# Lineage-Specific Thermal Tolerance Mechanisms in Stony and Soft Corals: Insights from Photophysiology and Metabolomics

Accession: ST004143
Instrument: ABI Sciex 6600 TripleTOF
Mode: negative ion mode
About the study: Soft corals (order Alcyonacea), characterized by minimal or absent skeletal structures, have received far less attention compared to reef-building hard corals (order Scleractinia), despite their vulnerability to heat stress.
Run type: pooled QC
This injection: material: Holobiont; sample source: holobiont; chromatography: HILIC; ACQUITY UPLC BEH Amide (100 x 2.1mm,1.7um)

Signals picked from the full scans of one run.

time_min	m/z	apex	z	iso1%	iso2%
2.56	521.458	2.0e6	-	-	-
2.56	114.020	1.9e6	-	-	-
2.56	129.056	1.9e6	-	-	-
2.56	346.063	1.9e6	-	-	-
2.56	166.995	1.6e6	-	-	-
2.56	551.505	1.6e6	-	-	-
2.56	449.231	1.4e6	-	-	-
2.56	403.262	1.4e6	-	-	-
2.56	555.228	1.4e6	-	-	-
2.56	133.004	1.4e6	-	-	-
2.56	343.037	1.4e6	-	-	-
2.56	555.341	1.3e6	-	-	-
2.56	126.020	1.3e6	-	-	-
2.56	254.055	1.2e6	-	-	-
2.56	577.269	1.2e6	-	-	-
2.56	277.217	1.2e6	-	-	-
2.56	178.051	1.1e6	-	-	-
2.56	394.126	9.9e5	-	-	-
2.56	671.329	9.3e5	-	-	-
2.56	187.010	8.8e5	-	-	-
2.56	555.330	8.3e5	-	-	-
2.56	151.999	7.5e5	-	-	-
2.57	523.473	4.4e6	1	32	-
2.57	199.988	4.0e6	-	-	-
2.57	163.051	1.3e6	-	-	-
2.57	285.207	1.2e6	-	-	-
2.57	246.008	1.1e6	-	-	-
2.57	960.570	1.1e6	-	-	-
2.57	465.299	9.4e5	-	-	-
2.57	907.543	8.6e5	-	-	-
2.57	288.040	7.9e5	-	-	-
2.57	557.458	7.6e5	-	-	-
2.57	203.983	7.5e5	-	-	-
2.57	265.147	7.4e5	-	-	-
2.59	184.010	1.4e7	-	-	-
2.59	509.458	7.0e6	1	35	-
2.59	237.055	6.3e6	-	-	-
2.59	507.442	2.3e6	1	35	-
2.59	186.008	2.2e6	-	-	-
2.59	182.049	1.7e6	-	-	-
2.59	268.083	1.6e6	-	-	-
2.59	1018.586	1.4e6	-	-	-
2.59	124.999	1.2e6	-	-	-
2.59	909.556	1.1e6	-	-	-
2.59	531.167	9.0e5	-	-	-
2.59	1013.542	8.6e5	-	-	-
2.59	1037.537	8.1e5	-	-	-
2.59	222.041	7.9e5	-	-	-
2.59	284.268	7.6e5	-	-	-
2.60	254.071	1.1e7	1	10	-
2.60	481.258	8.7e6	1	29	-
2.60	483.274	5.5e6	1	28	-
2.60	194.050	4.2e6	-	-	-
2.60	495.442	3.9e6	-	-	-
2.60	607.184	3.7e6	1	56	27
2.60	330.083	3.4e6	-	-	-
2.60	115.051	2.8e6	-	-	-
2.60	312.073	2.5e6	-	-	-
2.60	359.015	2.0e6	-	-	-
2.60	174.993	1.9e6	-	-	-
2.60	467.411	1.2e6	-	-	-
2.60	479.411	1.2e6	-	-	-
2.60	361.115	1.0e6	-	-	-
2.60	374.992	8.3e5	-	-	-
2.61	955.542	1.2e7	1	59	-
2.61	535.304	5.3e6	-	-	-
2.61	96.960	4.5e6	-	-	-
2.61	128.072	2.6e6	-	-	-
2.61	1015.564	2.6e6	1	62	-
2.61	493.427	2.0e6	1	40	-
2.61	983.574	1.8e6	1	79	-
2.61	197.022	1.3e6	-	-	-
2.61	1039.549	1.1e6	-	-	-
2.61	302.221	1.1e6	-	-	-
2.61	155.083	1.1e6	-	-	-
2.61	197.058	7.0e5	-	-	-
2.61	112.004	6.7e5	-	-	-
2.62	91.030	1.1e7	-	-	-
2.62	230.026	5.5e6	-	-	-
2.62	481.427	4.7e6	1	30	-
2.62	462.299	4.4e6	1	32	-
2.62	1017.578	3.0e6	-	-	-
2.62	700.363	2.9e6	1	33	-
2.62	218.026	1.0e6	-	-	-
2.62	110.168	9.9e5	-	-	-
2.62	828.576	9.2e5	-	-	-
2.62	149.036	8.2e5	-	-	-
2.62	116.973	6.8e5	-	-	-
2.63	192.959	6.1e6	-	-	-
2.63	176.981	5.8e6	-	-	-
2.63	1019.548	5.5e6	1	73	71
2.63	457.114	2.9e6	-	-	-
2.63	232.023	2.3e6	-	-	-
2.63	583.317	2.1e6	-	-	-
2.63	159.966	1.4e6	-	-	-
2.63	86.001	9.8e5	-	-	-
2.63	878.569	9.8e5	-	-	-
2.64	581.300	1.3e7	1	28	-
2.64	667.410	1.1e7	1	42	-
2.64	94.925	5.7e6	-	-	-
2.64	1005.534	4.8e6	1	65	57
2.64	178.978	3.2e6	-	-	-
2.64	342.119	2.2e6	-	-	-
2.64	194.956	1.8e6	-	-	-
2.64	107.502	1.5e6	-	-	-
2.64	1015.499	1.5e6	-	-	-
2.64	349.202	1.3e6	-	-	-
2.64	189.006	6.7e5	-	-	-
2.65	110.170	4.2e6	-	-	-
2.65	110.281	2.6e6	-	-	-
2.65	210.041	2.5e6	-	-	-
2.65	496.157	2.2e6	-	-	-
2.65	170.911	2.1e6	-	-	-
2.65	1051.485	2.0e6	-	-	-
2.65	521.289	1.8e6	-	-	-
2.65	367.213	1.7e6	-	-	-
2.65	492.162	1.7e6	-	-	-
2.65	185.046	1.6e6	-	-	-
2.65	1049.475	1.5e6	-	-	-
2.65	337.104	1.1e6	-	-	-
2.65	153.869	8.6e5	-	-	-
2.66	979.519	9.4e6	1	60	61
2.66	705.290	6.1e6	-	-	-
2.66	110.394	5.1e6	-	-	-
2.66	110.505	3.3e6	-	-	-
2.66	152.937	2.9e6	-	-	-
2.66	154.934	2.1e6	-	-	-
2.66	830.584	1.2e6	1	51	-
2.66	193.000	8.9e5	-	-	-
2.66	183.007	8.5e5	-	-	-
2.67	222.018	1.3e7	1	9	33
2.67	613.243	9.8e6	-	-	-
2.67	367.115	9.2e6	1	17	-
2.67	615.232	4.3e6	-	-	-
2.67	107.279	3.9e6	-	-	-
2.67	651.205	3.9e6	-	-	-
2.67	228.028	3.3e6	-	-	-
2.67	384.070	3.0e6	-	-	-
2.67	549.228	2.9e6	-	-	-
2.67	135.895	2.6e6	-	-	-
2.67	107.391	2.4e6	-	-	-
2.67	687.337	2.4e6	1	43	46
2.67	575.226	2.2e6	-	-	-
2.67	243.099	1.9e6	-	-	-
2.67	152.047	1.7e6	-	-	-
2.67	567.285	1.3e6	-	-	-
2.67	634.410	1.3e6	-	-	-
2.67	206.022	1.3e6	-	-	-
2.67	216.981	1.1e6	-	-	-
2.67	577.243	1.0e6	-	-	-
2.67	221.104	1.0e6	-	-	-
2.67	161.995	9.5e5	-	-	-
2.67	684.401	9.0e5	-	-	-
2.67	96.970	8.4e5	-	-	-
2.67	335.223	8.3e5	-	-	-
2.67	88.015	7.1e5	-	-	-
2.68	525.090	1.4e7	1	36	81
2.68	707.307	8.1e6	1	36	34
2.68	107.503	5.4e6	3	16	-
2.68	649.208	3.8e6	-	-	-
2.68	529.085	3.4e6	-	-	-
2.68	107.615	3.2e6	-	-	-
2.68	489.126	2.6e6	-	-	-
2.68	168.914	2.6e6	-	-	-
2.68	665.185	2.5e6	-	-	-
2.68	366.131	2.4e6	-	-	-
2.68	270.110	2.4e6	-	-	-
2.68	353.099	2.0e6	-	-	-
2.68	107.727	1.9e6	-	-	-
2.68	174.044	1.5e6	-	-	-
2.68	165.989	1.4e6	-	-	-
2.68	132.900	1.3e6	-	-	-
2.68	176.035	1.3e6	-	-	-
2.68	107.725	1.1e6	-	-	-
2.68	901.546	1.0e6	-	-	-
2.68	642.216	1.0e6	-	-	-
2.68	582.378	7.5e5	-	-	-
2.68	129.989	7.0e5	-	-	-
2.68	372.113	6.9e5	-	-	-
2.70	136.892	5.8e6	-	-	-
2.70	197.808	3.2e6	-	-	-
2.70	706.292	2.8e6	-	-	-
2.70	195.811	2.3e6	-	-	-
2.70	657.140	2.2e6	-	-	-
2.70	71.463	2.0e6	-	-	-
2.70	355.115	1.9e6	-	-	-
2.70	590.260	1.5e6	-	-	-
2.70	953.504	1.1e6	-	-	-
2.70	71.574	1.1e6	-	-	-
2.70	659.139	1.1e6	-	-	-
2.70	183.042	9.0e5	-	-	-
2.70	182.930	8.1e5	-	-	-
2.70	577.269	8.1e5	-	-	-
2.70	71.685	8.0e5	-	-	-
2.70	687.150	7.2e5	-	-	-
2.70	221.057	7.2e5	-	-	-
2.71	943.518	1.2e7	1	54	-
2.71	945.532	1.2e7	1	48	-
2.71	947.548	1.0e7	1	51	-
2.71	481.258	1.0e7	1	20	-
